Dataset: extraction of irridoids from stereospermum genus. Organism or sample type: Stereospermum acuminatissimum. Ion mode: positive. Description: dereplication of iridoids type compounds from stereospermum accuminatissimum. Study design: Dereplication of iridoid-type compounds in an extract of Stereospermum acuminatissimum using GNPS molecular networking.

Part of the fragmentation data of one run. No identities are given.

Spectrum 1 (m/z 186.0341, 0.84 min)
质荷比	相对强度
78.9987	4.8
90.9477	4.9
97.0078	63.5
101.0174	8.5
102.9972	12.5
104.9940	5.2
119.0293	4.8
121.0081	15.8
137.0396	5.4
139.0186	40.2
141.0145	5.1
144.0243	5.4
145.0079	35.9
162.0351	7.3
163.0183	33.5
164.0302	6.5
164.9847	7.5
181.0291	100.0
181.9881	5.1
182.0328	4.5

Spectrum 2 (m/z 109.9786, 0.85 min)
质荷比	相对强度
55.9343	16.2
68.9523	8.2
86.0067	5.4
87.0042	100.0
90.9481	21.2
94.0123	9.1
95.0114	6.6
96.0097	77.7
97.0104	12.4
99.0134	5.2
99.9481	24.2
105.0149	7.4
106.0154	6.0

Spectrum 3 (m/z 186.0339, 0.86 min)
质荷比	相对强度
97.0080	46.9
101.0183	8.3
102.9975	9.0
119.0291	4.1
121.0074	15.8
139.0186	29.9
144.0217	4.6
145.0075	18.5
162.0345	5.7
163.0188	25.5
164.0290	5.3
164.9855	5.2
181.0291	100.0
182.0323	4.2

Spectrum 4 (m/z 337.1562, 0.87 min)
质荷比	相对强度
90.9488	10.6
108.9578	25.5
112.9680	6.4
130.9790	7.4
131.9743	7.8
138.9841	6.0
146.9743	5.9
164.9858	5.8
184.9875	5.7
189.0114	8.6
196.9185	19.5
214.9285	6.8
243.0658	6.9
255.1037	47.2
271.0985	7.8
273.1148	46.3
274.1175	10.4
291.1245	100.0
292.1295	11.1
296.1314	22.6
305.1373	6.0
309.1357	83.3
310.1385	10.4
311.1407	5.8
314.1413	91.3
315.1403	10.9
332.1504	13.7
337.1608	6.0

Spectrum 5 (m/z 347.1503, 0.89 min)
质荷比	相对强度
73.0907	8.2
108.9560	9.4
116.9632	20.7
118.9622	7.8
123.1159	10.2
134.9739	7.8
135.0430	8.9
140.9844	9.6
142.9442	8.9
146.9745	12.9
154.9056	8.2
160.9561	8.9
164.9837	38.5
166.9886	7.4
183.1725	20.1
196.1103	8.2
203.0471	7.6
204.8873	12.7
222.0450	9.6
222.8961	11.3
255.0996	7.6
263.0740	7.6
288.9088	10.7
291.1264	18.3
306.0239	10.2
323.9234	17.2
324.9325	8.7
347.1512	100.0

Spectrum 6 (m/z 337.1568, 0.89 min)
质荷比	相对强度
104.9914	14.2
116.9638	7.0
138.9817	6.0
142.9772	6.6
144.9956	6.3
148.9904	9.5
151.0210	11.0
168.9946	7.6
184.9900	9.9
195.9148	6.7
196.9185	22.7
214.9283	10.7
255.1059	17.9
271.0996	13.5
273.1147	59.2
274.1150	7.2
278.9534	6.0
291.1251	100.0
292.1259	8.9
296.1300	10.4
309.1353	63.8
310.1414	9.9
311.1383	10.0
314.1414	54.6
315.1426	17.0
316.1402	8.0
332.1522	17.9
337.1556	10.3

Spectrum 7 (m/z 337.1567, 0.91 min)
质荷比	相对强度
90.9481	9.3
104.9918	9.3
108.9583	14.0
110.9890	5.6
130.9798	5.4
140.9984	5.5
146.9751	4.8
148.9891	5.6
151.0206	11.1
153.9073	5.2
164.9989	4.8
182.9514	7.1
194.9162	5.4
196.9176	11.6
205.0666	4.9
214.9267	5.6
253.0899	4.9
255.1042	32.0
271.0972	8.9
273.1147	41.0
291.1245	100.0
292.1280	13.1
296.1308	10.3
309.1348	49.9
310.1383	10.1
314.1404	46.8
332.1493	7.3
337.1555	6.4

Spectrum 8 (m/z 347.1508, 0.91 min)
质荷比	相对强度
67.0567	10.0
94.9617	11.2
101.0145	11.9
102.9485	14.3
140.0595	9.8
140.9996	13.4
146.9751	19.3
151.0213	11.5
157.0332	10.3
162.9913	12.6
164.9834	60.2
166.9798	16.9
177.9777	9.8
181.0324	17.2
183.1729	18.1
199.9617	11.9
204.8848	10.3
206.0563	12.2
229.1795	9.8
240.9118	30.1
246.1510	12.2
255.1035	9.8
302.1281	11.0
309.1348	11.2
324.1302	13.4
324.9300	13.4
345.1551	15.5
347.1513	100.0

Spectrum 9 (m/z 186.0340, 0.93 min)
质荷比	相对强度
78.9965	7.7
90.9483	5.0
97.0077	82.4
101.0172	8.0
102.9970	18.1
104.9922	4.1
108.9593	4.5
111.0232	4.8
120.0230	5.5
121.0078	25.2
131.9741	6.5
137.0404	9.1
139.0187	56.2
144.0249	5.8
145.0081	31.3
152.9859	5.5
153.0351	4.3
162.0347	16.8
163.0177	32.4
164.0285	11.0
164.9850	8.2
181.0292	100.0
182.0328	11.1
186.0350	7.9

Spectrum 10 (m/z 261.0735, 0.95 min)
质荷比	相对强度
56.9650	10.9
84.9726	6.8
98.9753	100.0
103.0382	7.2
106.9804	7.9
115.0564	8.2
116.9863	44.9
133.0632	6.8
134.9967	45.6
153.0074	61.0
153.0554	7.6
155.0866	7.2
158.9967	25.4
166.9794	9.8
176.0227	27.1
177.0063	24.5
179.1095	6.8
186.0854	7.7
194.0222	7.6
195.0173	49.0
195.9912	12.1
200.0238	8.7
209.9841	8.4
218.0344	9.5
219.0761	7.6
221.0112	9.7
239.0257	7.6
261.0756	9.3

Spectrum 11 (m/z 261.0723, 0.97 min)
质荷比	相对强度
98.9749	100.0
103.0758	7.5
116.9857	24.9
134.9967	29.5
137.9772	6.1
150.9685	10.4
153.0063	38.5
155.0867	5.5
158.0121	8.8
158.9960	12.2
159.9712	5.5
167.0249	5.6
168.9260	5.8
175.0445	7.5
176.0234	8.6
177.0058	21.6
177.9803	11.0
178.0106	5.6
178.9833	5.9
181.0691	6.2
195.0173	28.8
195.0543	5.5
200.0241	6.2
201.1860	12.1
205.0123	6.1
218.0328	13.7
228.9446	7.4
237.0320	6.0

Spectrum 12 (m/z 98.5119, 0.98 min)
质荷比	相对强度
54.0340	6.3
55.9344	23.6
68.9528	10.8
86.9615	8.8
87.0036	100.0
89.9643	6.7
90.9470	92.0
91.9468	8.5
95.9686	6.7
96.0093	44.9
97.0096	6.3
